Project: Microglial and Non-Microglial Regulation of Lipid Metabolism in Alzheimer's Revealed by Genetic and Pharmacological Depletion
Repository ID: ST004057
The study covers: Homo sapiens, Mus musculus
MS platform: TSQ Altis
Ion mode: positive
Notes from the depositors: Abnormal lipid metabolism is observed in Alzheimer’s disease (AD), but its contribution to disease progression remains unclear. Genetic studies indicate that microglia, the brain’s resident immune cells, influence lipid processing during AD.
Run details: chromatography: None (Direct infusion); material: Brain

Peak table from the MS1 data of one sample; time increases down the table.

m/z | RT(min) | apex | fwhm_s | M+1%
707.3 | 5.35 | 4.5e5 | 273 | -
719.2 | 5.35 | 4.4e5 | 22 | -
603.1 | 5.35 | 4.3e5 | 6 | -
605.1 | 5.36 | 5.5e5 | 58 | -
934.3 | 5.36 | 4.4e5 | 8 | -
665.5 | 5.36 | 4.4e5 | 299 | -
856.3 | 5.38 | 4.9e5 | 6 | -
861.5 | 5.38 | 4.5e5 | 5 | -
679.6 | 5.38 | 4.5e5 | 8 | -
915.7 | 5.39 | 4.7e5 | 11 | -
828.4 | 5.39 | 4.6e5 | 24 | -
980.6 | 5.39 | 4.4e5 | 46 | -
656.2 | 5.39 | 4.3e5 | 30 | -
729.4 | 5.40 | 7.1e5 | 290 | 69
731.8 | 5.40 | 6.3e5 | 21 | -
736.6 | 5.40 | 6.1e5 | 14 | -
994.6 | 5.40 | 5.7e5 | 13 | -
720.4 | 5.40 | 5.3e5 | 39 | -
871.3 | 5.40 | 4.8e5 | 47 | -
880.7 | 5.40 | 4.8e5 | 41 | -
638.5 | 5.40 | 4.8e5 | 26 | -
664.6 | 5.40 | 4.6e5 | 282 | -
659.9 | 5.40 | 4.6e5 | 12 | -
974.3 | 5.40 | 4.6e5 | 29 | -
927.0 | 5.40 | 4.5e5 | 7 | -
619.2 | 5.40 | 4.3e5 | 299 | -
752.8 | 5.40 | 4.3e5 | 10 | -
621.7 | 5.42 | 6.1e5 | 15 | -
656.8 | 5.42 | 5.3e5 | 10 | -
957.3 | 5.42 | 4.7e5 | 278 | 94
904.0 | 5.42 | 4.7e5 | 9 | -
874.4 | 5.43 | 8.4e5 | 14 | -
752.2 | 5.43 | 6.0e5 | 8 | -
709.5 | 5.43 | 5.7e5 | 35 | -
734.0 | 5.43 | 4.4e5 | 6 | -
936.1 | 5.44 | 4.6e5 | 11 | -
899.8 | 5.44 | 4.4e5 | 10 | -
658.7 | 5.44 | 4.3e5 | 34 | -
758.7 | 5.46 | 6.9e5 | 14 | -
826.7 | 5.46 | 5.4e5 | 11 | -
971.0 | 5.46 | 5.1e5 | 7 | 75
952.5 | 5.46 | 5.1e5 | 21 | -
631.1 | 5.46 | 4.9e5 | 10 | -
861.2 | 5.46 | 4.9e5 | 4 | -
859.0 | 5.46 | 4.8e5 | 6 | -
929.4 | 5.46 | 4.8e5 | 51 | -
896.5 | 5.46 | 4.6e5 | 18 | -
633.0 | 5.46 | 4.5e5 | 17 | -
982.5 | 5.46 | 4.5e5 | 25 | -
677.0 | 5.46 | 4.4e5 | 16 | -
610.7 | 5.47 | 5.1e5 | 17 | -
698.9 | 5.47 | 4.6e5 | 16 | -
954.2 | 5.47 | 4.5e5 | 9 | -
647.7 | 5.47 | 4.3e5 | 7 | -
751.5 | 5.48 | 6.0e5 | 32 | -
825.4 | 5.48 | 5.5e5 | 280 | -
920.6 | 5.48 | 4.7e5 | 7 | -
623.0 | 5.48 | 4.6e5 | 54 | -
745.8 | 5.48 | 4.6e5 | 14 | -
848.8 | 5.48 | 4.6e5 | 10 | -
967.7 | 5.50 | 4.7e5 | 11 | -
648.6 | 5.50 | 4.6e5 | 19 | -
643.8 | 5.50 | 4.4e5 | 23 | -
986.0 | 5.50 | 4.4e5 | 28 | -
999.4 | 5.50 | 4.3e5 | 31 | -
729.6 | 5.51 | 5.7e5 | 19 | -
830.9 | 5.51 | 5.0e5 | 10 | -
984.2 | 5.51 | 5.0e5 | 34 | -
924.7 | 5.51 | 4.9e5 | 72 | -
718.4 | 5.51 | 4.4e5 | 34 | -
970.6 | 5.51 | 4.4e5 | 26 | -
601.1 | 5.52 | 5.2e5 | 43 | -
875.6 | 5.52 | 5.1e5 | 30 | -
722.7 | 5.52 | 5.1e5 | 8 | -
615.7 | 5.52 | 5.0e5 | 18 | -
908.1 | 5.52 | 4.4e5 | 19 | -
801.3 | 5.54 | 5.5e5 | 14 | -
879.7 | 5.54 | 5.1e5 | 42 | -
685.8 | 5.54 | 5.1e5 | 10 | -
932.7 | 5.54 | 4.7e5 | 11 | 92
650.4 | 5.54 | 4.4e5 | 51 | -
966.6 | 5.54 | 4.4e5 | 13 | -
688.8 | 5.54 | 4.3e5 | 29 | -
637.2 | 5.55 | 7.4e5 | 9 | 58
609.3 | 5.55 | 6.3e5 | 5 | -
648.3 | 5.55 | 5.5e5 | 35 | -
708.1 | 5.55 | 5.2e5 | 5 | -
750.7 | 5.55 | 4.8e5 | 5 | -
913.2 | 5.55 | 4.8e5 | 18 | -
689.5 | 5.55 | 4.7e5 | 22 | -
713.5 | 5.55 | 4.5e5 | 25 | -
712.4 | 5.55 | 4.4e5 | 25 | -
611.7 | 5.55 | 4.3e5 | 24 | -
840.5 | 5.56 | 8.0e5 | 75 | -
754.2 | 5.56 | 6.3e5 | 30 | -
652.4 | 5.58 | 5.5e5 | 27 | -
663.5 | 5.58 | 5.1e5 | 67 | -
634.8 | 5.58 | 4.4e5 | 13 | -
953.8 | 5.58 | 4.4e5 | 16 | -
778.7 | 5.59 | 6.4e5 | 9 | -
